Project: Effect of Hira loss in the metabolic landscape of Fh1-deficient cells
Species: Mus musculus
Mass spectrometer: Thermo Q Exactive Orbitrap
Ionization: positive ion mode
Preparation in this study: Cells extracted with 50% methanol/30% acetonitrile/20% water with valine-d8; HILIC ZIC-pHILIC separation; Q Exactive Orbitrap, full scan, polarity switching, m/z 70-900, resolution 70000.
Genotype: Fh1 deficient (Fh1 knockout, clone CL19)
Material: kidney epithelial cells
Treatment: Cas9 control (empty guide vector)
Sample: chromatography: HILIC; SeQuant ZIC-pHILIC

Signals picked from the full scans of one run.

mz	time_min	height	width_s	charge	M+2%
104.070	13.72	7.8e6	8	-	-
112.087	13.72	6.8e6	13	-	-
83.060	13.72	4.6e6	36	-	-
124.087	13.72	3.4e6	13	-	-
144.982	13.76	3.7e6	96	-	-
104.070	13.88	6.7e6	5	-	-
161.128	13.89	2.9e6	13	-	-
424.101	13.91	8.4e6	9	1	4
124.087	13.97	3.1e6	14	-	-
101.071	14.03	9.1e6	14	-	-
79.021	14.03	3.3e6	18	-	-
144.982	14.03	2.9e6	55	1	-
88.076	14.03	2.3e6	27	-	-
112.087	14.05	6.2e6	18	-	-
101.071	14.11	6.8e6	5	-	-
246.181	14.17	1.4e7	12	1	-
79.021	14.21	2.8e6	8	-	-
124.087	14.23	2.7e6	6	-	-
79.021	14.26	2.6e6	4	-	-
101.071	14.32	1.2e7	32	-	-
104.071	14.32	1.1e7	35	-	-
112.087	14.32	8.8e6	19	-	-
95.060	14.32	5.2e6	27	-	-
83.060	14.32	5.1e6	74	-	-
124.087	14.32	3.5e6	6	-	-
90.091	14.32	2.5e6	48	1	-
124.087	14.40	3.0e6	16	-	-
112.087	14.44	5.5e6	7	-	-
104.070	14.54	6.8e6	11	-	-
331.001	14.54	5.2e6	411	-	-
95.060	14.60	3.4e6	6	-	-
358.200	14.69	8.7e6	12	1	5
423.182	14.69	4.5e6	55	1	7
147.113	14.71	1.8e7	13	1	-
124.087	14.71	2.7e6	11	-	-
130.086	14.73	7.3e6	13	-	-
104.070	14.73	6.4e6	11	-	-
95.060	14.73	3.4e6	9	-	-
101.071	14.77	6.2e6	5	-	-
112.087	14.81	5.5e6	5	-	-
101.071	14.87	1.4e7	18	-	-
104.071	14.87	1.4e7	11	1	-
112.087	14.87	1.3e7	30	1	15
95.060	14.87	7.0e6	14	1	-
79.021	14.87	5.3e6	36	-	-
124.087	14.87	4.0e6	22	-	-
88.076	14.87	3.5e6	13	-	-
90.091	14.87	3.2e6	50	-	-
143.081	14.87	2.7e6	83	-	-
136.112	14.87	2.6e6	178	-	-
125.071	14.87	2.5e6	97	-	-
102.128	14.87	2.3e6	97	-	-
79.021	15.01	3.5e6	23	-	-
175.119	15.02	1.7e8	12	1	-
386.206	15.02	9.1e6	12	1	5
144.982	15.02	3.1e6	112	-	-
176.116	15.02	2.3e6	13	1	-
101.071	15.26	7.1e6	14	-	-
104.071	15.28	7.9e6	18	-	-
95.060	15.38	3.6e6	19	-	-
83.060	15.40	2.7e6	20	-	-
329.004	15.53	1.7e7	410	-	-
104.071	15.57	6.3e6	5	-	-
104.071	15.65	6.5e6	11	-	-
83.060	15.77	2.6e6	7	-	-
95.060	15.82	3.9e6	7	-	-
83.060	15.84	3.1e6	23	-	-
95.060	16.04	4.5e6	53	-	-
79.021	16.04	3.9e6	50	-	-
112.087	16.12	7.9e6	42	-	-
104.071	16.12	7.7e6	25	-	-
101.071	16.12	7.5e6	40	-	-
88.076	16.14	2.5e6	29	1	-
124.087	16.20	2.3e6	19	-	-
445.164	16.35	2.7e6	25	1	-
83.060	16.37	2.9e6	13	-	-
327.008	16.49	1.8e7	332	-	-
199.169	16.49	3.3e6	308	-	-
101.071	16.53	5.8e6	28	-	-
250.051	16.53	5.6e6	24	1	9
234.077	16.57	2.5e7	68	1	4
112.087	16.59	7.1e6	20	-	-
79.021	16.59	3.4e6	48	-	-
83.060	16.59	3.1e6	26	-	-
88.076	16.59	2.3e6	18	-	-
130.958	16.72	2.4e6	6	-	-
778.829	16.78	2.5e6	13	1	-
168.946	16.80	7.5e7	16	1	1
318.900	16.80	4.2e7	14	-	-
296.918	16.80	3.0e7	15	1	2
402.882	16.80	2.0e7	14	-	-
380.900	16.80	1.7e7	14	1	3
252.928	16.80	1.5e7	15	1	2
464.882	16.80	1.5e7	13	1	3
486.864	16.80	1.2e7	13	1	3
526.883	16.80	1.2e7	13	1	5
548.865	16.80	1.1e7	13	1	3
632.847	16.80	8.3e6	13	1	5
716.829	16.80	6.8e6	13	1	5
212.936	16.80	6.1e6	16	-	-
610.865	16.80	5.8e6	13	1	5
314.902	16.80	5.5e6	13	1	-
800.811	16.80	5.3e6	10	1	4
592.828	16.80	5.2e6	11	1	-
694.847	16.80	4.4e6	13	-	-
358.918	16.80	4.0e6	15	1	-
884.793	16.80	3.8e6	10	1	-
106.972	16.80	3.7e6	17	-	-
274.935	16.80	3.2e6	15	1	-
105.042	16.80	3.0e6	15	1	-
442.900	16.80	2.7e6	13	-	-
128.953	16.82	4.3e8	16	1	1
234.918	16.82	1.0e8	15	1	1
570.847	16.82	8.2e6	13	1	4
654.829	16.82	6.1e6	13	-	-
676.811	16.82	4.0e6	10	1	-
530.828	16.82	4.0e6	11	1	-
274.910	16.84	7.2e7	14	1	1
340.882	16.84	3.0e7	14	1	-
380.874	16.84	1.7e7	13	1	3
446.846	16.84	1.4e7	13	1	2
424.864	16.84	1.3e7	13	1	3
208.938	16.84	1.2e7	15	-	-
486.838	16.84	7.6e6	11	1	-
212.033	16.84	7.2e6	15	-	-
552.810	16.84	7.1e6	11	-	-
508.846	16.84	6.1e6	13	1	-
144.927	16.84	4.2e6	3	-	-
738.811	16.84	3.7e6	10	1	-
636.792	16.84	3.2e6	11	1	-
614.810	16.84	3.1e6	11	1	-
420.866	16.84	2.9e6	11	-	-
822.793	16.84	2.6e6	10	-	-
592.802	16.84	2.5e6	11	1	-
658.774	16.84	2.4e6	11	1	-
698.792	16.84	2.4e6	11	-	-
358.892	16.86	5.7e6	14	-	-
128.957	16.86	2.9e6	14	-	-
128.949	16.86	2.6e6	17	-	-
78.956	16.92	4.5e6	5	-	-
396.848	16.93	3.8e6	9	1	7
480.856	16.93	2.7e6	9	1	12
542.857	16.93	2.4e6	8	1	10
250.891	16.95	2.4e7	9	1	6
290.884	16.95	1.4e7	9	1	6
334.874	16.95	8.3e6	9	1	7
356.855	16.95	5.5e6	8	1	7
312.892	16.95	5.5e6	8	-	-
268.902	16.95	3.8e6	9	-	-
396.874	16.95	3.3e6	9	1	-
418.856	16.95	3.3e6	9	1	5
144.927	16.97	8.9e7	10	1	7
184.920	16.97	1.9e7	9	1	7
372.829	16.97	2.5e6	8	-	-
224.912	16.97	2.4e6	9	-	-
266.865	16.99	1.0e7	8	1	12
306.858	16.99	4.6e6	8	1	15
350.847	16.99	3.8e6	8	-	-
78.956	17.01	1.1e7	7	-	-
160.901	17.03	3.2e7	9	1	13
200.894	17.03	8.1e6	10	-	-
94.930	17.03	5.2e6	12	-	-
282.839	17.03	3.4e6	9	-	-
79.021	17.03	2.8e6	8	-	-
176.875	17.05	5.1e6	9	-	-
250.051	17.09	2.6e7	33	1	-
79.021	17.11	3.0e6	15	-	-
83.060	17.26	2.5e6	28	-	-
101.071	17.32	4.2e6	21	-	-
112.087	17.38	6.1e6	27	-	-
101.071	17.38	4.6e6	5	-	-
79.021	17.44	2.9e6	8	-	-
146.165	17.48	2.6e7	118	1	-
79.021	17.48	3.7e6	12	-	-
144.982	17.48	2.7e6	120	-	-
101.071	17.50	4.6e6	12	1	-
112.087	17.62	5.9e6	17	-	-
104.071	17.62	3.9e6	39	-	-
104.071	17.84	3.0e6	5	-	-
104.071	17.90	4.4e6	5	-	-
95.060	17.90	4.2e6	33	-	-
79.021	17.90	4.1e6	14	-	-
83.060	17.90	2.3e6	6	-	-
101.071	17.99	5.0e6	21	-	-
101.071	18.23	4.4e6	14	-	-
104.071	18.23	4.2e6	26	-	-
79.021	18.23	4.2e6	14	-	-
79.021	18.31	3.3e6	7	-	-
271.143	18.41	6.0e6	19	-	-
112.087	18.51	1.0e7	56	-	-
101.071	18.51	7.0e6	4	-	-
104.071	18.51	7.0e6	18	-	-
79.021	18.51	6.2e6	13	-	-
95.060	18.51	6.0e6	28	1	-
88.076	18.51	3.1e6	18	-	-
83.060	18.51	2.9e6	27	-	-
136.112	18.51	2.6e6	133	-	-
90.091	18.51	2.4e6	22	1	-
287.221	18.78	2.4e6	271	-	-
79.021	18.82	3.6e6	17	-	-
